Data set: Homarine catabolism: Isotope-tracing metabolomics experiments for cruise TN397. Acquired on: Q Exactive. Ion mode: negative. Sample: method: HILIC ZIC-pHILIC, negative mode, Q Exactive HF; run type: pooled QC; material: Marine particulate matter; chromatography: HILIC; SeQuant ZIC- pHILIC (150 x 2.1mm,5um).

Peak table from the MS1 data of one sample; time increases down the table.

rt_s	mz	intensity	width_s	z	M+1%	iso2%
6	174.0665	1.2e5	3	-	-	-
6	117.0447	1.2e5	3	-	-	-
6	100.9845	1.1e5	15	-	-	-
6	93.0446	1.0e5	3	-	-	-
6	147.0554	9.6e4	12	-	-	-
6	146.0543	9.2e4	12	-	-	-
6	103.0389	8.3e4	9	-	-	-
6	176.0823	8.0e4	3	-	-	-
6	176.0570	6.7e4	4	-	-	-
7	61.0360	9.0e4	12	-	-	-
9	211.9461	1.1e5	4	-	-	-
10	124.0869	1.9e5	13	-	-	-
10	84.9500	1.4e5	13	-	-	-
10	63.9913	1.3e5	14	-	-	-
10	213.0889	1.0e5	6	-	-	-
10	62.9842	7.9e4	10	-	-	-
10	243.0999	5.7e4	5	-	-	-
10	273.0765	5.2e4	11	-	-	-
11	61.0017	3.4e5	5	-	-	-
11	82.9530	3.3e5	11	-	-	-
11	119.0603	1.0e5	12	-	-	-
11	246.0570	8.4e4	15	-	-	-
11	230.1046	4.5e4	10	-	-	-
12	171.1383	6.7e4	11	-	-	-
12	169.0512	6.3e4	8	-	-	-
12	149.0824	5.6e4	4	-	-	-
13	91.0388	6.0e4	8	-	-	-
13	221.1544	5.3e4	9	-	-	-
13	95.9749	6.8e4	29	-	-	-
17	215.0094	5.5e4	25	-	-	-
18	61.0034	9.3e4	9	-	-	-
18	293.1763	7.5e4	45	-	-	-
19	214.0805	8.2e4	11	-	-	-
21	336.3276	7.7e4	81	-	-	-
21	243.0996	4.2e4	11	-	-	-
22	213.0890	9.7e4	13	-	-	-
22	210.0782	9.6e4	30	-	-	-
22	114.9351	9.6e4	28	-	-	-
22	248.7666	8.6e4	7	-	-	-
22	211.9122	7.1e4	5	-	-	-
22	105.9825	7.0e4	7	-	-	-
22	249.1774	5.8e4	12	-	-	-
22	131.0434	4.3e4	9	-	-	-
22	122.0543	4.0e4	13	-	-	-
23	144.0557	2.1e5	31	-	-	-
23	150.0299	6.2e4	11	-	-	-
23	115.0137	4.8e4	8	-	-	-
23	200.0572	4.7e4	11	-	-	-
24	149.0824	8.0e4	20	-	-	-
24	199.1699	6.5e4	20	-	-	-
24	154.0613	5.6e4	15	-	-	-
24	123.0301	5.5e4	10	-	-	-
24	229.0843	5.1e4	23	-	-	-
25	213.0735	1.1e5	11	-	-	-
26	239.1127	4.2e4	15	-	-	-
26	189.0889	6.5e4	8	-	-	-
26	157.0114	5.4e4	11	-	-	-
26	227.1047	5.2e4	32	-	-	-
27	171.1383	5.0e4	5	-	-	-
27	117.9275	4.0e4	12	-	-	-
29	134.0587	7.5e4	23	-	-	-
29	178.0727	5.0e4	13	-	-	-
29	149.0540	5.0e4	16	-	-	-
29	119.0478	4.5e4	22	-	-	-
29	123.9821	4.2e4	24	-	-	-
30	146.0714	2.2e5	28	-	-	-
30	84.0191	2.0e5	16	-	-	-
30	61.0360	1.3e5	23	-	-	-
30	184.0623	1.2e5	5	-	-	-
30	213.0890	9.8e4	4	-	-	-
30	117.0198	7.7e4	5	-	-	-
31	201.0888	7.8e4	28	-	-	-
31	126.0298	6.6e4	18	-	-	-
31	238.1275	6.1e4	23	-	-	-
31	66.0165	6.1e4	12	-	-	-
31	218.1045	4.6e4	6	-	-	-
31	117.0546	4.0e4	5	-	-	-
32	214.0805	1.2e5	21	-	-	-
32	68.0242	6.5e4	26	-	-	-
32	119.0433	4.5e4	12	-	-	-
33	61.0042	8.6e4	11	-	-	-
33	172.0702	5.1e4	36	-	-	-
33	99.0439	4.5e4	16	-	-	-
33	114.0549	4.1e4	6	-	-	-
33	151.0391	4.0e4	8	-	-	-
34	61.0015	2.7e5	8	-	-	-
34	227.2016	4.2e4	10	-	-	-
35	273.0765	4.3e4	14	-	-	-
36	117.0910	7.5e4	144	-	-	-
36	228.0695	6.3e4	7	-	-	-
37	136.8906	4.3e4	8	-	-	-
37	239.1129	4.2e4	15	-	-	-
37	107.0603	4.2e4	14	-	-	-
37	311.1691	4.1e4	15	-	-	-
38	135.9441	4.8e5	35	-	-	-
38	248.7656	6.2e4	7	-	-	-
38	132.0192	4.6e4	8	-	-	-
39	249.1788	5.3e4	6	-	-	-
40	213.0886	1.0e5	5	-	-	-
40	204.0885	9.7e4	26	-	-	-
40	110.0712	9.7e4	15	-	-	-
40	117.0192	9.5e4	12	-	-	-
40	196.0624	7.5e4	32	-	-	-
40	230.1047	7.2e4	12	-	-	-
40	151.0504	6.5e4	23	-	-	-
40	176.0935	6.4e4	12	-	-	-
40	201.0889	6.0e4	19	-	-	-
40	126.0662	5.8e4	7	-	-	-
40	178.0615	5.5e4	22	-	-	-
40	123.0302	5.4e4	16	-	-	-
40	115.0137	4.9e4	17	-	-	-
40	139.0615	4.9e4	7	-	-	-
40	191.0569	4.7e4	27	-	-	-
40	243.0996	4.2e4	23	-	-	-
41	148.0700	5.5e4	11	-	-	-
42	91.0389	5.8e4	77	-	-	-
42	249.0453	4.1e4	10	-	-	-
43	152.0457	1.4e5	22	-	-	-
43	176.0572	7.6e4	11	-	-	-
43	154.0614	6.6e4	11	-	-	-
43	66.0166	6.5e4	5	-	-	-
43	129.0547	5.6e4	63	-	-	-
43	205.0727	4.2e4	11	-	-	-
43	135.0383	4.0e4	8	-	-	-
44	193.0727	6.1e4	16	-	-	-
45	137.0540	4.4e4	16	-	-	-
46	61.0043	7.7e4	6	-	-	-
47	129.0297	4.9e4	11	-	-	-
47	123.9796	4.1e4	6	-	-	-
48	248.7668	5.4e4	4	-	-	-
48	211.9121	4.9e4	18	-	-	-
48	189.0889	4.4e4	10	-	-	-
48	237.0891	4.3e4	7	-	-	-
49	199.1699	4.5e4	29	-	-	-
50	124.0505	4.6e5	10	-	-	-
50	178.0614	4.5e4	10	-	-	-
50	158.0351	4.0e4	17	-	-	-
51	61.0011	3.7e5	6	-	-	-
51	61.0272	9.8e4	15	-	-	-
51	139.9371	5.9e4	15	-	-	-
51	157.0113	5.3e4	20	-	-	-
51	227.2016	4.4e4	8	-	-	-
52	61.9981	1.3e5	77	-	-	-
52	239.1128	4.4e4	16	-	-	-
52	99.0440	4.1e4	11	-	-	-
55	249.9936	4.1e4	9	-	-	-
56	214.0809	9.0e4	11	-	-	-
56	171.1383	5.4e4	16	-	-	-
57	248.7665	4.9e4	9	-	-	-
57	74.9926	4.2e4	16	-	-	-
58	137.0540	5.4e4	12	-	-	-
58	103.0290	4.3e4	14	-	-	-
58	178.0728	4.0e4	9	-	-	-
58	213.0735	1.0e5	15	-	-	-
58	325.1846	4.0e4	6	-	-	-
59	61.0053	8.2e4	7	-	-	-
59	228.0696	5.6e4	12	-	-	-
59	109.9409	4.4e4	6	-	-	-
59	200.0573	4.1e4	7	-	-	-
60	61.0018	3.3e5	7	-	-	-
60	110.0236	7.7e4	21	-	-	-
60	61.0430	5.2e4	7	-	-	-
60	149.0540	4.7e4	13	-	-	-
60	215.1045	4.3e4	10	-	-	-
60	179.0567	4.1e4	6	-	-	-
61	229.0842	4.5e4	26	-	-	-
62	149.0712	5.4e4	11	-	-	-
62	164.0570	5.0e4	6	-	-	-
63	151.0505	4.6e4	7	-	-	-
63	134.0462	4.3e4	11	-	-	-
64	222.9697	5.1e4	30	-	-	-
65	65.9973	4.3e5	10	-	-	-
65	134.0714	2.5e5	34	-	-	-
65	125.0346	2.1e5	10	-	-	-
65	76.0028	2.0e5	4	-	-	-
65	94.0035	1.8e5	5	-	-	-
65	94.0399	1.6e5	9	-	-	-
65	85.0395	1.4e5	5	-	-	-
65	117.0196	1.3e5	7	-	-	-
65	216.0889	1.2e5	9	-	-	-
65	80.0242	1.1e5	13	-	-	-
65	146.0544	8.9e4	8	-	-	-
65	93.0195	7.9e4	15	-	-	-
65	119.0479	7.1e4	4	-	-	-
65	154.0613	7.0e4	27	-	-	-
65	115.0138	6.5e4	5	-	-	-
65	191.0568	6.2e4	16	-	-	-
65	176.0570	5.9e4	12	-	-	-
65	85.0031	5.9e4	16	-	-	-
65	83.0432	5.3e4	8	-	-	-
65	473.2824	4.8e4	10	-	-	-
65	97.0032	4.7e4	8	-	-	-
65	158.0351	4.5e4	8	-	-	-
65	151.0697	4.2e4	5	-	-	-
65	180.0772	4.1e4	7	-	-	-
66	112.0505	1.1e5	5	-	-	-
66	213.0889	9.4e4	29	-	-	-
66	143.0353	8.3e4	7	-	-	-
66	150.0300	8.1e4	39	-	-	-
66	126.0299	7.8e4	17	-	-	-
